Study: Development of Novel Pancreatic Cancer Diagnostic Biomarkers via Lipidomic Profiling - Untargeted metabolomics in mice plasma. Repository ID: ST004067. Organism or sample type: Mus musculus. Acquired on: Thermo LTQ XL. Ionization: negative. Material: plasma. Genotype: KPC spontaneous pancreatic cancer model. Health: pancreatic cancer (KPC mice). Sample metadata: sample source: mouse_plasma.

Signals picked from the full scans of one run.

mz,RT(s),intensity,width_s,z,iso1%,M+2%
475.3,287,1.4e7,5,1,29,4
340.3,287,1.1e7,5,1,21,2
431.3,287,3.1e5,4,-,-,-
255.2,287,3.1e5,5,-,-,-
374.2,288,6.2e5,4,-,-,-
539.3,290,7.0e5,5,1,27,-
857.5,290,5.7e5,5,1,45,-
365.2,290,2.9e5,8,-,-,-
115.5,290,2.1e5,11,-,-,-
146.2,290,1.9e5,10,-,-,-
404.3,291,7.2e5,5,-,-,-
281.2,291,4.5e5,4,-,-,-
341.3,291,4.4e5,11,-,-,-
355.3,291,4.3e5,11,-,-,-
465.3,291,3.9e5,5,-,-,-
327.3,291,3.4e5,11,-,-,-
883.5,291,3.0e5,5,-,-,-
369.3,292,3.3e5,15,-,-,-
191.0,293,5.9e5,4,-,-,-
247.1,295,2.7e5,4,-,-,-
383.4,295,2.4e5,16,-,-,-
173.0,295,1.6e5,4,-,-,-
169.0,295,1.3e5,4,-,-,-
411.3,299,8.2e5,5,1,23,-
413.3,299,3.0e5,5,-,-,-
391.3,299,5.6e6,4,1,24,5
375.3,299,1.3e6,4,1,22,-
427.3,300,2.2e5,3,-,-,-
377.3,300,1.5e6,6,1,23,-
379.3,300,4.7e5,5,-,-,-
489.3,301,1.4e6,4,1,30,-
354.3,301,1.1e6,4,-,-,-
310.3,301,5.1e5,5,-,-,-
205.0,302,7.0e5,5,-,-,-
402.3,303,6.0e5,7,1,26,-
421.3,303,2.2e5,3,-,-,-
417.3,304,1.8e6,3,1,29,-
374.3,304,1.5e5,3,-,-,-
453.3,305,1.9e5,3,-,-,-
169.0,305,1.6e5,5,-,-,-
146.2,308,1.5e5,6,-,-,-
115.5,308,1.5e5,3,-,-,-
77.3,309,2.1e5,11,-,-,-
93.6,309,2.0e5,6,-,-,-
77.3,309,2.0e5,8,-,-,-
115.5,309,2.0e5,13,-,-,-
489.3,311,2.7e6,5,1,30,-
354.3,311,2.0e6,4,1,21,-
885.5,311,1.7e6,8,1,48,16
465.3,311,3.9e5,9,-,-,-
146.2,311,2.6e5,9,-,-,-
106.2,311,1.7e5,7,-,-,-
310.3,314,1.7e5,3,-,-,-
146.2,314,1.5e5,2,-,-,-
503.3,316,1.2e7,6,1,32,4
368.3,316,8.5e6,5,1,25,-
324.3,316,3.7e6,6,1,21,-
459.3,317,1.8e5,3,-,-,-
374.3,319,2.6e5,3,-,-,-
402.3,319,8.7e5,3,1,24,-
393.2,320,2.6e5,2,-,-,-
367.2,320,7.6e5,3,-,-,-
146.2,320,2.2e5,5,-,-,-
115.5,321,3.9e5,5,-,-,-
115.5,321,3.1e5,19,-,-,-
77.3,321,2.2e5,17,-,-,-
353.3,321,4.8e5,4,-,-,-
431.3,321,4.7e5,3,-,-,-
355.3,321,3.4e5,9,-,-,-
370.3,321,3.4e5,9,-,-,-
383.3,321,3.1e5,11,-,-,-
397.4,321,3.1e5,11,-,-,-
411.4,321,2.0e5,9,-,-,-
393.3,322,2.3e5,2,-,-,-
247.1,322,4.4e5,5,-,-,-
173.0,322,1.6e5,6,-,-,-
321.3,325,2.6e5,7,-,-,-
338.3,326,4.9e5,5,-,-,-
473.3,326,3.8e5,5,1,31,-
369.3,327,3.3e5,9,-,-,-
901.5,327,2.9e5,4,-,-,-
521.3,327,1.8e5,2,-,-,-
386.3,328,2.6e5,4,-,-,-
169.0,328,1.2e5,6,-,-,-
503.3,329,1.3e6,4,1,29,-
146.2,329,1.6e5,5,-,-,-
368.3,330,8.6e5,4,-,-,-
459.3,330,3.3e5,4,-,-,-
439.3,331,1.4e6,4,1,26,-
441.3,331,4.9e5,4,-,-,-
455.3,331,4.0e5,4,-,-,-
337.3,331,3.8e5,4,-,-,-
419.3,331,8.2e6,4,1,26,4
403.3,331,2.5e6,4,1,26,-
370.3,331,6.1e5,5,-,-,-
352.3,332,8.5e5,6,-,-,-
487.3,332,7.5e5,5,1,29,-
505.3,332,2.9e5,4,-,-,-
386.3,334,4.5e5,4,1,25,-
521.3,334,2.5e5,4,-,-,-
342.3,334,1.7e5,3,-,-,-
397.4,335,1.0e5,14,-,-,-
449.3,336,3.6e5,4,-,-,-
411.4,336,9.6e4,14,-,-,-
481.3,338,3.8e5,5,1,27,-
483.3,338,1.2e5,4,-,-,-
369.3,338,9.2e4,11,-,-,-
445.3,339,5.6e6,5,1,29,4
433.3,341,1.9e5,4,1,39,-
383.4,341,1.3e5,13,-,-,-
433.3,342,2.9e5,5,1,26,-
885.5,343,5.8e4,4,-,-,-
487.3,346,1.7e6,5,1,29,5
352.3,347,2.6e6,5,1,23,-
308.3,347,7.9e4,3,-,-,-
443.3,347,6.9e4,2,-,-,-
338.3,348,3.3e6,5,1,23,2
473.3,348,2.0e6,5,1,29,4
396.3,348,1.1e5,4,-,-,-
531.4,349,1.4e5,4,-,-,-
429.3,349,7.1e4,3,-,-,-
324.3,350,1.1e5,4,-,-,-
425.4,352,5.4e4,11,-,-,-
250.1,352,5.3e4,17,-,-,-
439.4,352,5.1e4,6,-,-,-
285.2,352,4.9e4,11,-,-,-
313.3,353,5.1e4,6,-,-,-
299.3,353,5.0e4,10,-,-,-
327.3,353,4.4e4,3,-,-,-
398.3,356,3.8e5,5,1,21,-
533.3,356,1.9e5,5,1,32,-
719.6,356,1.8e5,6,1,45,-
730.6,356,7.9e4,6,-,-,-
729.6,358,1.8e5,6,-,-,-
721.6,358,5.1e4,3,-,-,-
699.6,359,9.3e4,5,-,-,-
709.6,359,5.3e4,2,-,-,-
257.2,359,4.3e4,10,-,-,-
139.0,359,5.1e4,15,-,-,-
366.3,363,6.3e5,6,1,23,-
501.3,363,5.2e5,5,1,30,-
113.0,363,2.3e5,37,-,-,-
550.4,363,8.5e4,3,-,-,-
249.0,363,7.9e4,21,-,-,-
181.0,363,5.6e4,14,-,-,-
414.3,363,4.5e5,5,-,-,-
653.6,364,2.1e5,6,1,37,-
643.6,364,1.9e5,6,1,44,29
533.3,368,4.3e5,5,1,32,-
115.5,368,6.3e4,7,-,-,-
380.4,370,1.4e6,6,1,25,-
515.4,370,9.5e5,6,1,34,-
398.3,370,8.3e5,5,1,22,-
146.2,370,5.3e4,6,-,-,-
414.3,371,5.3e5,5,1,28,-
549.3,371,3.7e5,5,1,36,-
370.3,371,1.9e5,5,1,31,-
173.1,373,5.3e4,11,-,-,-
366.3,376,4.2e5,5,1,22,-
501.3,376,3.5e5,5,1,32,-
473.4,378,6.6e4,5,-,-,-
397.4,379,3.8e4,6,-,-,-
201.1,379,2.9e4,7,-,-,-
157.0,379,3.3e4,8,-,-,-
327.3,379,3.0e4,4,-,-,-
115.5,381,4.8e4,4,-,-,-
146.2,381,4.1e4,19,-,-,-
411.4,381,3.8e4,6,-,-,-
271.2,381,3.4e4,8,-,-,-
824.5,381,3.1e4,5,-,-,-
425.4,381,2.9e4,3,-,-,-
471.4,386,5.3e4,4,-,-,-
380.4,387,2.6e6,6,1,26,4
515.4,387,1.7e6,7,1,34,5
336.4,387,7.0e4,6,-,-,-
744.6,389,2.1e5,6,1,45,-
800.5,390,7.8e4,8,1,45,-
138.0,392,2.7e4,11,-,-,-
850.6,393,3.6e4,5,-,-,-
173.1,395,3.4e4,16,-,-,-
173.0,395,2.3e5,35,-,-,-
257.2,395,2.6e4,6,-,-,-
229.2,395,2.6e4,7,-,-,-
271.2,395,2.2e4,10,-,-,-
285.2,396,2.2e4,6,-,-,-
115.5,396,3.6e4,16,-,-,-
239.1,397,2.9e4,36,-,-,-
250.1,399,7.6e4,65,-,-,-
826.6,399,6.6e4,6,1,50,-
207.0,400,1.9e4,3,-,-,-
160.9,401,3.3e4,18,-,-,-
193.0,402,3.7e4,15,-,-,-
229.1,403,1.9e4,10,-,-,-
115.5,403,3.7e4,10,-,-,-
115.5,403,2.9e4,3,-,-,-
299.3,403,2.4e4,17,-,-,-
669.6,403,2.4e4,13,-,-,-
747.6,405,1.4e5,6,1,40,-
103.0,410,1.5e5,19,-,-,-
111.0,410,5.5e4,20,-,-,-
